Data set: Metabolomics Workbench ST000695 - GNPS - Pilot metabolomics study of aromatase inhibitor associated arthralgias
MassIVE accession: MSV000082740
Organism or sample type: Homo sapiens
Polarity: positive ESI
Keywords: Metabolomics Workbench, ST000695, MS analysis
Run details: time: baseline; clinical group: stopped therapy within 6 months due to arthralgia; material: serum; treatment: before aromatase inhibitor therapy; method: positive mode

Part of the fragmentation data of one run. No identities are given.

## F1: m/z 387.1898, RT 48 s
83.0501=90; 84.0555=27; 105.0715=32; 175.0146=416; 227.0493=43; 231.0741=50; 257.0557=33; 258.0641=87
275.0676=116; 313.1166=180; 313.1549=32; 314.1230=614; 331.1305=1000; 369.1873=39; 370.1866=734

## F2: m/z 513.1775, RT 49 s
98.9759=29; 185.0100=15; 191.0379=18; 215.0337=22; 217.0535=21; 229.0515=17; 233.0456=69; 245.0388=20
247.0618=25; 289.0771=36; 293.0752=16; 301.0707=22; 319.0834=43; 335.0704=13; 337.0918=17; 379.1049=108
415.2161=30; 453.1615=422; 455.1837=12; 471.1660=56; 496.3339=12; 513.1779=1000

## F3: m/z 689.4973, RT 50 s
89.0617=32; 119.0848=23; 133.0833=10; 145.1238=24; 195.0336=45; 274.2731=18; 416.2120=91; 437.1909=127
438.1802=45; 438.2053=11; 453.1631=473; 680.9862=28; 689.4922=1000

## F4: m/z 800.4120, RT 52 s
119.0862=94; 135.0815=35; 281.1362=67; 313.1194=126; 369.1821=606; 386.2072=343; 415.2114=1000; 432.2378=298
800.4111=160

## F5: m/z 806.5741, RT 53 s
159.1375=13; 189.1495=5; 203.1674=8; 333.2004=7; 391.1653=17; 391.1980=7; 392.1732=14; 392.2722=6
415.2149=12; 437.1931=129; 438.1948=175; 439.2886=5; 454.1678=9; 597.4349=6; 789.5521=16; 804.0078=9
806.5777=1000

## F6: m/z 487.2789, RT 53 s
59.0624=194; 72.0860=9; 73.0777=6; 103.0896=5; 487.2787=1000

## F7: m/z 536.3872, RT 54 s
122.0862=28; 159.1367=32; 191.1285=45; 203.1697=31; 277.2108=30; 281.0561=44; 385.1199=35; 395.1092=67
396.2922=29; 438.1703=51; 451.1635=38; 453.1669=69; 454.1716=510; 465.3443=31; 476.1499=68; 501.3775=51
501.4027=124; 519.1998=54; 519.2308=246; 519.3935=41; 527.8824=180; 536.3907=1000

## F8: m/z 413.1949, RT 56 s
107.0841=42; 111.0458=89; 128.1062=104; 129.0526=50; 133.0651=757; 135.0808=39; 195.0357=24; 232.9823=391
247.0157=32; 250.9936=185; 261.1169=66; 263.1368=138; 269.0037=56; 279.1193=626; 293.0038=514; 301.2521=35
311.0032=36; 353.0294=376; 360.3015=39; 395.3232=81; 396.2765=61; 413.1940=1000

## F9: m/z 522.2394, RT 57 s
260.9925=53; 337.0234=99; 393.0853=375; 449.1487=1000; 505.2135=70; 522.2380=146

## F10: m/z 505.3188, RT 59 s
100.1133=8; 119.0867=6; 133.0685=15; 337.0143=54; 337.0309=55; 393.0875=272; 408.3502=43; 416.2155=16
423.1564=114; 432.3621=22; 445.1444=11; 449.1517=204; 456.2450=11; 461.1674=17; 488.1848=24; 488.2659=30
505.3193=1000

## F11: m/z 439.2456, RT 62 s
83.0487=25; 117.0737=40; 119.0860=1000; 133.0644=107; 195.0301=151; 214.9556=27; 238.0991=57; 239.1466=43
256.9723=45; 261.1095=195; 263.1257=75; 368.2994=36; 385.3055=91; 386.3173=73; 403.3159=167; 404.3228=93
439.2484=673

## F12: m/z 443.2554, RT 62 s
58.8941=8; 59.0633=341; 95.0524=8; 119.0869=80; 120.0864=11; 129.0552=13; 134.0628=19; 135.0778=29
147.1183=14; 172.1194=10; 195.0372=23; 263.1269=36; 264.1327=49; 323.2222=18; 338.9865=7; 389.3459=30
389.3622=12; 397.1994=26; 398.2024=97; 407.3524=30; 426.3113=35; 443.2568=1000

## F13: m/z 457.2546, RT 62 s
59.0630=230; 107.0816=8; 119.0844=24; 133.1008=50; 135.0817=10; 156.1362=11; 161.1309=135; 198.9897=17
252.2002=13; 262.1228=10; 289.0883=13; 337.2033=86; 354.9745=15; 355.2120=19; 396.9850=12; 397.2235=47
404.3455=8; 422.2841=20; 423.2230=8; 423.2448=12; 440.2582=72; 457.2508=1000

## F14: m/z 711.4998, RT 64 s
89.0611=21; 101.0970=13; 103.0734=9; 145.1196=26; 147.1029=18; 191.1287=7; 203.1642=32; 221.1393=11
297.2385=9; 412.2774=41; 416.2141=10; 437.2133=5; 468.3417=16; 610.2447=6; 651.1391=13; 694.1682=13
694.3355=13; 702.9863=80; 711.5056=1000

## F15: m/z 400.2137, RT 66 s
83.0493=45; 105.0680=51; 119.0861=152; 133.0653=1000; 144.0957=48; 145.1010=24; 147.0806=32; 157.1028=67
159.1182=312; 169.1037=184; 187.1103=648; 203.1096=33; 209.1290=38; 231.1026=30; 233.1159=1000; 237.1610=51
249.1081=190; 297.2951=46; 337.1790=252; 344.1329=74; 383.1821=238; 400.2127=374

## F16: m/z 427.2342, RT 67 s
59.0623=258; 186.8265=21; 410.3246=41; 418.2997=31; 418.3156=10; 427.2319=1000

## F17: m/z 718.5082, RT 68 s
133.0850=36; 159.1464=6; 203.1606=21; 304.2999=252; 321.2381=18; 547.3134=115; 710.0010=174; 716.2347=52
718.5132=1000

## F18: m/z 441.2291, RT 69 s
59.0640=232; 60.0574=45; 89.0638=91; 116.9631=83; 119.0854=288; 133.0938=45; 195.0305=90; 195.0386=144
283.1725=303; 284.1841=293; 290.1353=219; 301.1384=33; 321.2397=207; 364.1912=123; 388.2928=63; 405.3420=350
424.3248=252; 441.2286=1000

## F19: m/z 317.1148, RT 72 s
81.0679=25; 86.1005=17; 110.1034=13; 136.9250=7; 152.1122=31; 189.1660=26; 196.9555=91; 196.9615=17
197.0517=9; 236.2460=62; 246.2325=44; 256.9556=50; 256.9771=10; 264.2345=20; 264.2483=20; 282.2482=165
299.1406=32; 300.2606=276; 317.1146=1000

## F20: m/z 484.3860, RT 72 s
71.0938=20; 88.0778=53; 89.0607=48; 119.0877=22; 133.0838=144; 147.1075=28; 163.1469=22; 175.1437=23
245.2245=18; 263.2439=28; 301.2239=30; 327.1985=111; 389.3553=92; 403.3395=35; 403.3638=152; 413.3110=24
413.3367=235; 421.3573=106; 431.3470=182; 449.3559=310; 467.3657=783; 484.3805=1000

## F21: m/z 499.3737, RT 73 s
59.0530=208; 59.0610=243; 147.0951=109; 173.1541=832; 482.3633=595; 490.8516=1000

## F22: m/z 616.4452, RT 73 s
100.1138=193; 133.0838=89; 159.1384=244; 177.1132=206; 496.1721=430; 498.1514=172; 557.1556=729; 599.4269=757
599.4474=189; 607.9260=1000

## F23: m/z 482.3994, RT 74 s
81.0678=25; 125.0006=73; 184.0733=1000; 227.1994=42; 281.0517=47; 283.1698=274; 283.1875=94; 327.2391=101
355.0578=53; 387.3244=37; 401.3578=149; 411.3291=57; 429.3438=241; 447.3422=118; 447.3584=79; 464.2933=60
464.3192=110; 465.3524=247; 465.3873=60; 465.4885=80

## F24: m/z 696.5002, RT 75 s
87.0422=12; 119.0827=14; 159.1349=65; 544.2517=90; 679.3349=34; 696.5031=1000

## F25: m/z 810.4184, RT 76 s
207.1065=23; 263.1301=44; 397.1997=1000; 414.2185=45; 616.1798=163; 793.5362=27; 810.4261=61

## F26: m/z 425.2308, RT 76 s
59.0690=36; 85.0361=87; 99.0471=185; 133.0650=1000; 135.0793=109; 141.0933=84; 177.1265=187; 187.1132=64
233.1282=107; 291.1625=901; 379.2246=274; 390.3049=93

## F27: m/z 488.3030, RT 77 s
119.0831=149; 133.0639=353; 135.0790=41; 141.0908=57; 159.1154=16; 177.1292=25; 231.1015=194; 249.1099=583
277.1040=21; 291.1685=33; 309.1645=84; 309.1776=87; 337.1644=47; 391.3416=38; 415.2038=58; 415.2160=127
417.3620=39; 425.2286=131; 471.2728=271; 471.3218=41; 471.3429=76; 488.2998=1000

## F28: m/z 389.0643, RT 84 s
116.9679=312; 134.9785=33; 152.9891=32; 195.0361=1000; 371.0536=202; 389.0658=50

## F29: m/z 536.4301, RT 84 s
81.0686=21; 184.0815=141; 257.1934=37; 319.2670=21; 326.9655=126; 340.2554=107; 367.2733=44; 369.2734=67
389.3418=34; 393.3053=46; 405.2915=35; 405.3105=47; 465.3562=25; 465.3836=125; 483.3737=140; 495.0926=26
501.3896=1000; 501.4178=26; 519.2142=264; 519.4036=677; 536.4286=442

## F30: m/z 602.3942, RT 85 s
104.1081=25; 184.0724=84; 526.3270=47; 544.3391=1000; 602.3907=120

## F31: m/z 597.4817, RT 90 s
59.0624=66; 117.0094=62; 184.0693=43; 195.0286=34; 267.1629=36; 359.0853=46; 360.0715=40; 360.0956=29
433.2007=22; 479.3078=31; 493.0840=70; 494.1051=76; 517.3499=115; 523.0975=91; 524.1074=414; 524.1475=67
535.2861=94; 580.1693=1000; 597.4800=512

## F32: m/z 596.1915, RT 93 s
117.0114=52; 184.0746=51; 267.1657=23; 359.0822=69; 415.1438=99; 467.0445=30; 478.2528=63; 493.0894=78
523.1030=431; 534.2811=222; 534.3310=22; 549.1666=89; 579.1656=1000; 596.1888=371

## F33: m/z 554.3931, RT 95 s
104.1081=21; 184.0731=348; 478.3283=51; 496.3383=1000; 519.4117=21; 554.3972=127

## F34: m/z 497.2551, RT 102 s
86.0976=44; 104.1077=248; 105.1105=66; 124.9997=59; 184.0733=1000; 185.0762=297; 313.2743=24; 314.2776=57
420.2579=23; 478.3291=21; 479.3326=438; 495.7520=34

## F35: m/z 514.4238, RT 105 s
89.0612=46; 100.1130=50; 119.0837=20; 133.0845=64; 134.0894=56; 135.0907=17; 177.1141=29; 178.1142=19
179.1148=15; 221.1378=9; 222.1361=9; 284.1820=9; 285.1776=16; 327.2040=96; 328.2036=150; 329.2074=242
415.2112=21; 443.3835=17; 461.4045=11; 497.3957=143; 497.4430=15; 514.4196=1000

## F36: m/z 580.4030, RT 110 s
104.1076=39; 184.0732=161; 504.3423=67; 522.3540=1000; 580.4081=118

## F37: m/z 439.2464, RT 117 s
135.0809=41; 207.1011=32; 263.1279=28; 319.1940=1000; 320.1948=22; 337.2056=185; 379.2147=184; 439.2456=275

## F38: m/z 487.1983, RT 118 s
119.0844=7; 219.0528=131; 219.0627=21; 275.1425=11; 319.1991=11; 353.1295=79; 427.0028=21; 427.0276=13
443.3190=7; 487.2012=1000

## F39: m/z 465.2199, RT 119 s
119.0841=77; 131.0893=74; 147.0211=50; 197.0740=215; 209.1318=39; 220.1236=338; 222.1409=35; 223.1461=211
225.0696=107; 233.1253=36; 235.1471=1000; 236.1467=37; 237.1630=219; 259.0111=72; 281.1133=238; 299.1183=126
313.1388=84; 331.1455=672; 377.0866=35; 387.1944=82; 409.1231=36; 465.2253=224

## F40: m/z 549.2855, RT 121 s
59.0631=333; 86.0984=42; 104.1088=150; 105.1101=39; 119.0867=219; 120.0901=80; 133.0641=32; 184.0750=302
185.0787=75; 195.0349=99; 258.1145=34; 264.1327=37; 397.2109=32; 412.1838=41; 435.1661=57; 437.1841=32
489.2346=36; 490.2143=39; 490.2425=294; 531.3627=135; 532.2781=1000; 547.6143=97

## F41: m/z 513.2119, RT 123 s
104.1079=142; 105.1095=70; 124.9986=34; 184.0739=386; 185.0771=215; 186.0791=251; 187.0804=93; 195.0385=60
250.9891=46; 319.1908=43; 327.2035=48; 409.2038=33; 435.2732=28; 436.2858=28; 457.1535=1000; 459.3799=35
460.3799=50; 461.9577=36; 494.3510=110; 495.3568=278; 496.4035=46; 513.2181=393

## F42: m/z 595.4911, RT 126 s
59.0636=131; 184.0723=774; 233.2343=89; 279.2334=158; 401.1916=263; 401.2131=97; 405.3664=264; 433.3671=91
435.3478=213; 498.0737=271; 498.0903=227; 524.4542=167; 535.2004=135; 535.3555=101; 541.4645=169; 542.4650=102
559.4508=115; 559.4774=528; 560.4716=1000; 577.4453=233; 577.4729=554; 577.5056=163

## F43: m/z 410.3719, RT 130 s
59.0630=345; 71.0883=27; 113.1297=56; 115.0774=79; 121.0273=23; 149.0242=752; 167.0310=109; 261.1504=42
375.2475=122; 393.2217=156; 393.2351=42; 393.3394=188; 410.3688=1000

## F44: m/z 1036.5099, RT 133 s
119.0861=33; 397.2007=54; 411.1799=28; 531.2740=1000; 548.2994=404; 1036.5067=304

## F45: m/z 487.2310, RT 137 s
149.0369=34; 151.0483=7; 151.0562=34; 179.0114=20; 197.0209=10; 217.0988=152; 219.0653=22; 232.9890=23
235.1082=253; 281.0696=181; 427.0085=97; 429.0960=31; 430.0968=85; 445.0266=8; 485.6886=24; 487.2362=1000

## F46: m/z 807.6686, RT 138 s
184.0781=44; 295.1943=478; 313.2058=214; 489.2107=30; 489.2205=106; 490.2234=88; 491.2172=68; 551.4376=1000
569.4350=88; 613.4420=22; 677.3704=28; 747.4445=52; 747.4691=86; 807.6717=584

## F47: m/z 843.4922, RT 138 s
355.2802=1000; 546.3568=43; 547.3578=49; 587.1929=23; 587.2825=34; 783.3979=115; 783.4266=97; 843.4850=219

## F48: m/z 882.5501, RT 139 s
151.0970=73; 195.1225=459; 333.2982=161; 350.3188=111; 351.3396=124; 352.3192=99; 377.3276=982; 394.3506=1000
412.1754=121; 531.2723=360; 532.2781=665; 533.2767=546; 548.2975=77; 548.3080=124; 549.2943=77; 549.3141=201
550.3014=139; 626.3141=99; 822.4356=76; 822.5633=189; 822.5773=95; 882.5394=667

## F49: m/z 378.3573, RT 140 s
151.0985=98; 196.1369=18; 279.0849=32; 279.1132=59; 282.9899=22; 297.0091=33; 318.1752=23; 318.1979=57
333.3016=112; 343.2067=90; 343.2268=48; 361.2769=55; 361.3060=12; 378.3562=1000

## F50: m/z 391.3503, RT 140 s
59.0629=933; 59.0841=58; 67.0567=69; 71.0861=71; 109.0997=20; 116.9682=30; 149.0242=865; 167.0334=121
195.0355=424; 196.0390=79; 197.0471=105; 261.1481=30; 263.1727=91; 279.1592=63; 356.2052=159; 374.2155=109
374.2988=72; 374.3206=145; 391.3471=1000

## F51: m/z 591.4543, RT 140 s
59.0642=137; 195.0316=21; 311.2245=22; 311.2411=42; 337.2368=7; 339.2513=109; 341.2981=9; 355.2819=33
397.2292=15; 403.3403=5; 531.3301=102; 533.3522=29; 556.4443=74; 573.4445=42; 573.4689=12; 574.4463=30
574.4650=21; 591.4590=1000

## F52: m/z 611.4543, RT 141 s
277.2149=58; 279.2314=149; 280.2212=65; 280.2415=103; 294.2537=53; 295.1942=1000; 313.2054=435; 314.2376=52
331.2156=85; 355.2141=62; 404.3621=54; 509.2540=44; 530.4703=54; 540.4501=54; 551.4316=959; 558.4556=221
558.4777=46; 569.4503=192; 576.4725=494; 593.4702=52; 594.4814=356; 611.4537=91

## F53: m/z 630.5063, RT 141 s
89.0623=15; 100.1119=23; 119.0844=18; 133.0858=35; 134.0882=14; 177.1115=22; 178.1159=12; 221.1373=5
263.1248=14; 373.2352=6; 397.2075=14; 415.2577=41; 416.2613=79; 417.2599=98; 465.2261=10; 479.2308=6
517.0131=7; 531.2746=101; 613.4941=25; 630.5016=1000

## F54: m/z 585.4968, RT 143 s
89.0609=165; 133.0861=303; 134.0893=78; 177.1125=191; 178.1153=69; 221.1376=56; 265.1628=32; 283.1767=31
327.2040=53; 328.2067=42; 371.2271=865; 372.2313=1000; 568.4507=252; 583.5971=33

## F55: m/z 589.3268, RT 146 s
59.0624=106; 531.2781=8; 587.4957=10; 589.3219=1000

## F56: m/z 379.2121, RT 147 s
101.0602=106; 113.1303=84; 133.0676=128; 149.0214=490; 173.1269=63; 214.9563=70; 217.0198=132; 232.0768=97
233.1909=145; 249.0574=129; 251.1992=213; 256.9636=76; 261.1546=77; 280.0981=133; 308.2323=83; 321.2062=417
326.2333=725; 339.2123=243; 361.3109=90; 362.1832=90; 362.2516=1000; 379.2115=257

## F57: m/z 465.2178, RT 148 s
119.0838=56; 131.0828=29; 197.0688=35; 205.1015=42; 220.1253=329; 223.1457=199; 225.0697=57; 235.1485=856
237.1640=187; 251.1409=30; 281.1134=74; 299.1297=55; 313.1321=133; 331.1449=1000; 405.2174=36; 465.2193=176

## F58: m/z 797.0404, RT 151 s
104.1079=47; 184.0731=51; 487.2743=177; 506.3554=48; 506.3716=67; 524.3732=787; 546.3508=1000; 627.4606=25
797.0397=515

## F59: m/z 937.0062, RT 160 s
219.1759=179; 581.2407=100; 583.3840=482; 637.3037=1000; 638.3061=34; 654.3279=332; 659.2809=22; 919.5750=20
936.9951=51

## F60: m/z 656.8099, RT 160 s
526.1833=46; 527.1830=88; 581.2426=60; 582.2418=101; 583.2459=420; 637.3023=156; 638.3034=29; 639.3096=1000
640.3103=29; 654.3284=22; 656.8035=44
